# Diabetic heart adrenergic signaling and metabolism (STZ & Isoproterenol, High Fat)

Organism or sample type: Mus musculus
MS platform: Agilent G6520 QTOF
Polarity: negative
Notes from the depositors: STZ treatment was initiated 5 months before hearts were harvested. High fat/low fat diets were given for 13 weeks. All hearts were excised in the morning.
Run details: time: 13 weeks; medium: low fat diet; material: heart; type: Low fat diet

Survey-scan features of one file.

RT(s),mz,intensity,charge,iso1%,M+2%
1631,138.937,9.5e2,-,-,-
1631,565.046,8.9e2,1,46,-
1631,353.190,8.7e2,-,-,-
1632,279.159,1.3e3,-,-,-
1632,297.145,1.2e3,-,-,-
1632,693.958,9.9e2,-,-,-
1633,639.330,1.4e3,1,37,-
1633,257.918,1.4e3,-,-,-
1633,279.155,9.3e2,-,-,-
1633,383.058,8.7e2,-,-,-
1633,385.055,8.3e2,-,-,-
1633,697.298,7.8e2,-,-,-
1634,253.212,1.0e3,-,-,-
1635,522.099,1.9e3,-,-,-
1635,923.485,1.7e3,1,49,-
1635,764.501,1.5e3,-,-,-
1636,241.211,3.0e3,-,-,-
1636,565.052,8.9e2,-,-,-
1637,303.226,1.5e3,-,-,-
1637,523.091,1.2e3,-,-,-
1637,665.341,8.5e2,-,-,-
1637,591.315,7.8e2,-,-,-
1638,359.111,2.8e3,1,30,19
1638,280.230,2.0e3,-,-,-
1638,349.196,1.1e3,-,-,-
1640,337.197,1.2e3,-,-,-
1640,447.265,1.0e3,-,-,-
1640,409.222,9.2e2,-,-,-
1640,329.245,8.3e2,-,-,-
1641,210.925,1.6e3,-,-,-
1641,865.546,8.0e2,-,-,-
1642,599.305,1.5e3,1,43,-
1642,307.188,1.5e3,-,-,-
1642,461.257,1.3e3,-,-,-
1642,381.223,1.0e3,-,-,-
1642,569.085,9.6e2,-,-,-
1642,587.100,7.9e2,-,-,-
1642,305.238,7.7e2,-,-,-
1643,579.065,2.5e3,1,38,69
1643,339.191,2.3e3,1,21,-
1643,427.129,2.0e3,1,40,-
1643,176.041,1.3e3,-,-,-
1643,524.268,1.2e3,1,39,-
1643,774.510,8.2e2,-,-,-
1643,778.278,8.0e2,-,-,-
1644,487.071,2.5e3,1,28,-
1644,539.130,1.1e3,-,-,-
1644,463.108,1.0e3,-,-,-
1644,524.274,1.0e3,-,-,-
1644,595.114,9.8e2,1,45,-
1644,924.491,8.8e2,-,-,-
1645,485.074,2.2e3,1,30,-
1645,593.117,1.6e3,-,-,-
1645,699.302,1.6e3,1,50,-
1645,259.917,9.2e2,-,-,-
1646,351.213,1.2e3,-,-,-
1646,330.912,8.0e2,-,-,-
1646,449.280,7.9e2,-,-,-
1647,321.202,1.5e3,-,-,-
1647,777.274,1.4e3,-,-,-
1647,556.313,1.1e3,-,-,-
1648,269.243,2.2e3,-,-,-
1648,395.239,1.0e3,-,-,-
1648,171.130,8.0e2,-,-,-
1649,603.948,1.7e3,-,-,-
1650,309.273,1.1e3,-,-,-
1650,600.222,8.4e2,-,-,-
1651,262.999,1.9e3,-,-,-
1651,530.958,8.5e2,-,-,-
1652,306.070,9.0e2,-,-,-
1653,325.023,1.2e3,-,-,-
1653,314.902,8.6e2,-,-,-
1654,194.903,3.2e3,-,-,-
1655,559.461,1.1e3,-,-,-
1655,653.081,9.8e2,1,57,69
1657,912.542,1.0e3,-,-,-
1657,396.853,8.8e2,-,-,-
1658,393.233,1.3e3,-,-,-
1659,293.171,1.4e3,-,-,-
1659,639.202,9.9e2,-,-,-
1660,959.953,1.4e3,-,-,-
1661,256.231,1.5e3,-,-,-
1661,461.267,8.3e2,-,-,-
1662,912.556,1.1e3,-,-,-
1662,789.973,1.0e3,-,-,-
1662,481.165,9.6e2,-,-,-
1665,857.496,1.3e3,1,54,-
1665,811.508,8.8e2,-,-,-
1666,479.165,3.7e3,1,45,-
1666,791.529,9.6e2,-,-,-
1666,176.892,9.4e2,-,-,-
1666,833.563,8.6e2,-,-,-
1666,312.902,8.3e2,-,-,-
1667,518.139,1.4e3,-,-,-
1668,856.492,2.1e3,-,-,-
1668,263.001,1.6e3,-,-,-
1668,146.024,8.9e2,-,-,-
1670,833.572,1.0e3,-,-,-
1671,437.259,1.0e3,-,-,-
1672,660.187,1.5e3,1,42,-
1672,624.341,1.0e3,1,34,-
1673,971.485,9.5e2,-,-,-
1674,837.524,3.4e3,-,-,-
1674,925.499,1.9e3,-,-,-
1675,649.350,1.2e3,-,-,-
1675,289.051,8.9e2,-,-,-
1676,306.068,8.0e2,-,-,-
1676,233.038,7.8e2,-,-,-
1677,480.299,1.2e3,-,-,-
1677,802.541,1.0e3,-,-,-
1678,828.973,1.9e3,-,-,-
1678,284.261,1.0e3,-,-,-
1680,577.123,1.6e3,-,-,-
1680,392.283,7.7e2,-,-,-
1681,775.135,2.0e3,1,46,31
1681,579.124,1.1e3,1,44,-
1681,259.915,1.1e3,-,-,-
1681,247.039,9.7e2,-,-,-
1682,593.351,9.6e2,-,-,-
1682,285.090,8.8e2,-,-,-
1682,380.968,8.7e2,-,-,-
1682,539.130,8.5e2,-,-,-
1683,774.138,1.8e3,-,-,-
1683,263.000,1.3e3,1,28,-
1683,116.958,1.2e3,-,-,-
1683,156.941,7.8e2,-,-,-
1684,197.803,8.5e2,-,-,-
1685,820.549,1.8e3,1,46,-
1686,773.137,2.8e3,-,-,-
1686,465.290,1.1e3,-,-,-
1686,846.502,9.1e2,-,-,-
1687,926.504,1.1e3,-,-,-
1687,461.740,1.1e3,-,-,-
1687,445.221,1.0e3,-,-,-
1688,461.246,1.9e3,-,-,-
1688,791.526,1.3e3,-,-,-
1688,838.518,8.6e2,-,-,-
1688,210.925,8.4e2,-,-,-
1688,673.461,7.9e2,-,-,-
1689,332.262,1.3e3,-,-,-
1690,589.156,2.0e3,1,55,61
1690,776.133,1.1e3,1,64,-
1693,553.183,1.1e3,1,53,-
1693,248.970,1.1e3,-,-,-
1693,392.278,8.4e2,-,-,-
1694,793.543,1.0e3,-,-,-
1695,592.852,1.1e3,-,-,-
1695,682.147,1.0e3,-,-,-
1695,430.961,8.3e2,-,-,-
1696,775.521,1.3e3,-,-,-
1696,247.040,1.0e3,-,-,-
1696,407.264,8.8e2,-,-,-
1697,391.279,2.9e3,-,-,-
1697,679.143,1.7e3,1,48,-
1697,259.916,1.0e3,-,-,-
1697,789.970,9.5e2,-,-,-
1697,463.135,9.4e2,-,-,-
1699,336.893,1.3e3,-,-,-
1699,208.928,1.2e3,-,-,-
1699,793.539,1.1e3,-,-,-
1699,443.235,7.7e2,-,-,-
1700,289.048,9.9e2,-,-,-
1701,681.142,1.9e3,-,-,-
1703,194.907,1.6e3,-,-,-
1703,788.751,8.4e2,-,-,-
1704,392.282,8.3e2,-,-,-
1705,520.099,1.2e3,-,-,-
1705,938.981,1.1e3,-,-,-
1707,804.536,7.7e2,-,-,-
1709,389.299,1.0e3,-,-,-
1710,369.233,1.3e3,-,-,-
1710,802.540,1.1e3,1,64,-
1710,742.523,1.1e3,1,64,-
1710,1189.733,1.1e3,-,-,-
1710,443.229,8.9e2,-,-,-
1711,593.357,1.0e3,-,-,-
1711,751.526,8.8e2,-,-,-
1711,316.874,7.7e2,-,-,-
1712,369.236,1.2e3,-,-,-
1713,256.231,1.5e3,-,-,-
1714,247.040,1.1e3,-,-,-
1714,445.220,1.1e3,1,45,-
1714,262.998,1.1e3,-,-,-
1715,367.236,2.8e3,-,-,-
1715,1188.727,1.9e3,-,-,-
1716,802.530,1.1e3,-,-,-
1717,846.499,1.1e3,-,-,-
1717,768.530,9.4e2,-,-,-
1719,866.557,1.1e3,-,-,-
1720,263.002,9.2e2,-,-,-
1720,909.243,8.5e2,1,66,-
1720,368.238,8.0e2,-,-,-
1721,443.233,9.0e2,-,-,-
1722,369.231,1.4e3,-,-,-
1723,659.184,3.1e3,-,-,-
1723,820.544,2.7e3,-,-,-
1724,194.903,1.5e3,-,-,-
1724,285.091,1.0e3,-,-,-
1725,802.537,1.2e3,-,-,-
1725,280.230,1.1e3,-,-,-
1725,233.039,9.7e2,-,-,-
1726,660.188,2.1e3,1,46,19
1728,907.245,9.7e2,1,89,-
1728,766.514,8.9e2,-,-,-
1729,832.562,2.8e3,-,-,-
1730,520.101,8.7e2,-,-,-
1731,911.545,3.7e3,1,56,-
1731,865.559,2.5e3,-,-,-
1732,848.525,2.7e3,-,-,-
1732,709.213,2.3e3,1,50,59
1732,850.532,8.7e2,-,-,-
1732,275.100,8.7e2,-,-,-
1732,177.036,8.6e2,-,-,-
1732,925.507,7.9e2,-,-,-
1733,889.235,7.8e2,-,-,-
1734,673.237,1.2e3,1,57,-
1735,312.901,9.2e2,-,-,-
1735,853.257,9.2e2,1,80,48
1738,890.552,2.4e3,-,-,-
1738,699.477,1.2e3,-,-,-
1738,777.540,1.1e3,-,-,-
1739,821.550,1.7e3,-,-,-
1739,593.356,1.2e3,-,-,-
1739,787.506,8.4e2,-,-,-
1739,991.932,8.1e2,-,-,-
1740,289.052,1.2e3,-,-,-
1740,838.527,1.2e3,1,44,-
1740,813.519,1.0e3,-,-,-
1741,765.501,1.7e3,-,-,-
1741,760.503,7.9e2,-,-,-
1742,1187.722,3.4e3,-,-,-
1742,780.483,9.5e2,-,-,-
1743,443.230,8.6e2,1,44,-
1744,849.529,1.8e3,-,-,-
1744,847.503,1.3e3,-,-,-
1744,330.970,8.0e2,-,-,-
1745,833.564,1.6e3,-,-,-
1745,233.041,8.0e2,-,-,-
1746,791.532,1.7e3,-,-,-
1747,896.575,3.9e3,-,-,-
1747,866.553,1.0e3,-,-,-
1747,380.968,8.6e2,-,-,-
1747,593.858,8.3e2,-,-,-
1747,574.487,8.0e2,-,-,-
1747,120.035,7.9e2,-,-,-
1748,846.508,2.2e3,-,-,-
1748,768.526,1.2e3,-,-,-
1749,592.351,2.0e3,-,-,-
1750,766.513,8.6e2,-,-,-
1751,847.514,1.0e3,-,-,-
1752,872.539,1.5e3,-,-,-
1753,765.507,2.4e3,-,-,-
1753,751.531,7.7e2,-,-,-
1755,592.854,1.5e3,-,-,-
1756,332.265,7.7e2,-,-,-
1757,380.968,8.4e2,-,-,-
1758,758.548,9.0e2,-,-,-
1759,521.102,9.7e2,-,-,-
1761,389.301,1.4e3,1,39,-
1761,257.919,1.3e3,-,-,-
1761,822.527,8.9e2,-,-,-
1763,965.984,9.4e2,-,-,-
1763,263.001,9.1e2,-,-,-
1764,838.537,1.0e3,-,-,-
1764,233.040,8.4e2,-,-,-
1764,682.581,7.9e2,-,-,-
1766,146.025,9.9e2,-,-,-
1767,779.473,1.9e3,-,-,-
1767,581.948,9.9e2,-,-,-
1767,636.196,8.7e2,-,-,-
1768,886.526,9.2e2,-,-,-
1769,603.945,1.4e3,-,-,-
1769,259.915,1.0e3,-,-,-
1769,265.143,8.8e2,-,-,-
1769,889.235,8.5e2,-,-,-
1772,367.234,8.5e2,-,-,-
1774,886.534,9.6e2,-,-,-
1774,759.556,8.9e2,-,-,-
1775,822.539,1.1e3,-,-,-
1777,285.094,1.1e3,-,-,-
1779,900.551,2.3e3,1,42,14
1779,636.199,1.1e3,-,-,-
1780,256.231,1.7e3,-,-,-
1780,644.491,1.1e3,-,-,-
1781,777.518,8.5e2,-,-,-
1782,846.504,1.8e3,-,-,-
1782,822.531,1.1e3,-,-,-
1783,832.269,2.8e3,-,-,-
1783,329.280,2.4e3,1,31,-
1783,257.917,9.9e2,-,-,-
1783,265.142,8.6e2,-,-,-
1784,791.537,2.2e3,-,-,-
1784,391.280,9.5e2,-,-,-
1785,794.296,3.8e3,1,55,-
1786,847.499,1.0e3,-,-,-
1786,780.494,8.7e2,-,-,-
1787,833.269,1.4e3,-,-,-
1788,791.547,2.0e3,-,-,-
1788,325.027,9.5e2,-,-,-
1789,227.196,9.6e2,-,-,-
1789,275.101,9.1e2,-,-,-
1789,775.511,8.2e2,-,-,-
1789,674.474,7.7e2,-,-,-
1790,891.551,8.1e2,-,-,-
1792,211.077,1.4e3,-,-,-
1792,802.543,1.1e3,1,55,-
1792,693.959,8.7e2,-,-,-
1795,776.538,1.7e3,-,-,-
1795,422.221,1.0e3,-,-,-
1795,241.212,9.5e2,-,-,-
1795,325.024,9.1e2,-,-,-
1795,777.521,8.7e2,-,-,-
1796,257.919,1.2e3,-,-,-
1796,380.965,9.3e2,-,-,-
1797,247.042,1.1e3,-,-,-
1798,780.505,8.0e2,-,-,-
1799,862.537,1.1e3,-,-,-
1799,391.278,7.8e2,-,-,-
1800,846.515,1.9e3,-,-,-
1801,289.053,9.7e2,-,-,-
1802,825.533,1.1e3,-,-,-
1802,658.565,1.0e3,-,-,-
1802,784.474,9.3e2,1,63,-
1802,430.965,9.1e2,-,-,-
1802,336.888,8.2e2,-,-,-
1803,198.949,1.4e3,-,-,-
1805,765.516,2.2e3,-,-,-
1805,263.000,7.7e2,-,-,-
1806,233.038,9.7e2,-,-,-
1807,248.967,1.2e3,-,-,-
1807,442.130,9.5e2,-,-,-
1808,331.260,1.8e3,-,-,-
1808,875.550,8.9e2,-,-,-
1809,791.533,2.1e3,-,-,-
1809,872.550,1.4e3,-,-,-
1810,787.514,2.9e3,-,-,-
1811,890.541,2.3e3,1,50,-
1811,780.503,7.7e2,-,-,-
1811,777.510,7.7e2,-,-,-
1813,824.528,2.0e3,-,-,-
1813,138.938,8.3e2,-,-,-
1814,846.529,2.2e3,-,-,-
1814,889.239,8.5e2,-,-,-
1818,847.520,9.9e2,-,-,-
1818,889.230,8.3e2,-,-,-
1819,248.967,1.5e3,-,-,-
1821,913.561,3.8e3,-,-,-
1822,282.245,1.2e3,-,-,-
1823,289.054,9.3e2,-,-,-
1824,845.550,1.5e3,-,-,-
1824,407.148,9.2e2,-,-,-
1825,891.236,9.2e2,-,-,-
1826,802.541,1.2e3,1,58,-
1826,146.023,9.0e2,-,-,-
1826,723.478,8.9e2,-,-,-
1827,914.565,2.1e3,-,-,-
1829,847.531,1.1e3,-,-,-
1830,331.259,1.5e3,-,-,-
1830,271.093,8.5e2,-,-,-
1830,232.996,8.3e2,-,-,-
1831,886.532,7.7e2,-,-,-
1832,289.051,1.2e3,-,-,-
1833,695.449,1.2e3,-,-,-
1833,430.963,9.3e2,-,-,-
1833,915.567,7.8e2,-,-,-
1834,846.542,2.9e3,-,-,-
1837,658.560,1.1e3,-,-,-
1838,847.547,1.3e3,-,-,-
1838,815.526,1.1e3,1,62,-
1839,227.197,8.6e2,-,-,-
1840,1112.964,1.2e3,1,28,-
1840,630.529,9.0e2,-,-,-
1841,814.525,2.0e3,-,-,-
1841,751.521,8.6e2,-,-,-
1842,670.539,1.2e3,-,-,-
1843,866.556,1.2e3,-,-,-
1843,208.066,9.7e2,-,-,-
1844,848.537,1.4e3,-,-,-
1844,841.562,8.6e2,-,-,-
1845,792.549,3.6e3,-,-,-
1845,422.219,8.0e2,-,-,-
1846,813.530,2.6e3,-,-,-
1846,890.550,1.5e3,-,-,-
1847,289.055,1.1e3,-,-,-
1849,247.042,1.2e3,-,-,-
1849,282.246,1.2e3,-,-,-
1851,442.125,1.3e3,-,-,-
1852,684.580,9.7e2,-,-,-
1852,636.198,9.4e2,-,-,-
1854,146.024,9.7e2,-,-,-
1854,815.528,8.7e2,-,-,-
1854,316.874,8.2e2,-,-,-
1858,995.991,1.5e3,-,-,-
1859,793.552,2.1e3,-,-,-
1859,823.550,1.0e3,-,-,-
1862,289.052,1.2e3,-,-,-
1862,751.512,9.2e2,-,-,-
1865,848.549,1.2e3,-,-,-
1866,684.582,9.2e2,1,53,-
1866,120.034,8.5e2,-,-,-
